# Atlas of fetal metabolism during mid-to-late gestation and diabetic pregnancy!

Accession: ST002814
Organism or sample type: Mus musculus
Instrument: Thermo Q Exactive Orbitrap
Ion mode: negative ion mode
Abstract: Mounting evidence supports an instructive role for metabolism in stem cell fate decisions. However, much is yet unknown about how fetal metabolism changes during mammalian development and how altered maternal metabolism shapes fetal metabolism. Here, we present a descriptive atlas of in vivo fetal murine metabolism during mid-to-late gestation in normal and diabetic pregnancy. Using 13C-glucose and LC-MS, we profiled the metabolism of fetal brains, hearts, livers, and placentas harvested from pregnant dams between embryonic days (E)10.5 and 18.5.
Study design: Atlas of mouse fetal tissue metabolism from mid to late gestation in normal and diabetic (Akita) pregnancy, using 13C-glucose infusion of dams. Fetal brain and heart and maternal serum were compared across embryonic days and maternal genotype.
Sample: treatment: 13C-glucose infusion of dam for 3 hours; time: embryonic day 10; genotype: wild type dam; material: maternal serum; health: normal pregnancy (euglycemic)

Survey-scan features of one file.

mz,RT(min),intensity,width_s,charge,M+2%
94.9689,25.66,2.2e4,21,-,-
184.9303,25.72,3.4e4,32,-,-
94.9821,25.72,1.1e4,60,-,-
182.9365,25.78,1.2e5,103,-,-
166.0601,25.78,1.4e4,167,-,-
184.9511,25.84,3.2e4,181,-,-
166.0451,25.90,1.6e4,42,-,-
184.9873,26.13,3.8e4,38,-,-
166.0764,26.13,2.3e4,60,-,-
167.0521,26.13,1.8e4,35,-,-
183.0300,26.19,7.3e4,24,-,-
106.0394,26.19,1.7e4,21,-,-
109.0391,26.19,1.3e4,115,-,-
182.9341,26.24,1.1e5,21,-,-
182.9878,26.24,1.0e5,28,-,-
182.8981,26.24,1.0e5,18,-,-
184.9361,26.24,1.5e4,71,-,-
94.9545,26.24,1.5e4,115,-,-
183.0270,26.31,1.1e5,17,-,-
185.0261,26.31,3.4e4,38,-,-
166.0452,26.36,1.7e4,21,-,-
182.9364,26.42,1.1e5,56,-,-
185.0286,26.42,1.5e4,24,-,-
94.9912,26.48,2.8e4,17,-,-
182.9266,26.60,2.0e4,77,-,-
166.0599,26.60,1.7e4,42,-,-
182.9866,26.65,9.0e4,28,-,-
169.0855,26.65,1.5e4,112,-,-
216.9635,26.65,1.0e4,31,-,-
184.9290,26.77,2.3e4,32,-,-
94.9913,26.89,2.6e4,24,-,-
167.0520,26.89,1.9e4,21,-,-
166.0769,26.94,2.6e4,56,-,-
182.9831,27.06,1.9e4,59,-,-
166.0598,27.06,1.7e4,35,-,-
182.8980,27.18,1.0e5,38,-,-
185.0282,27.18,3.0e4,28,-,-
165.9972,27.18,2.1e4,31,-,-
167.0521,27.18,1.6e4,35,-,-
182.8960,27.40,1.1e5,21,-,-
184.8924,27.40,3.6e4,87,-,-
182.9441,27.40,3.6e4,21,-,-
182.9802,27.46,2.8e4,34,-,-
169.0855,27.46,1.3e4,35,-,-
183.0290,27.81,1.1e5,17,-,-
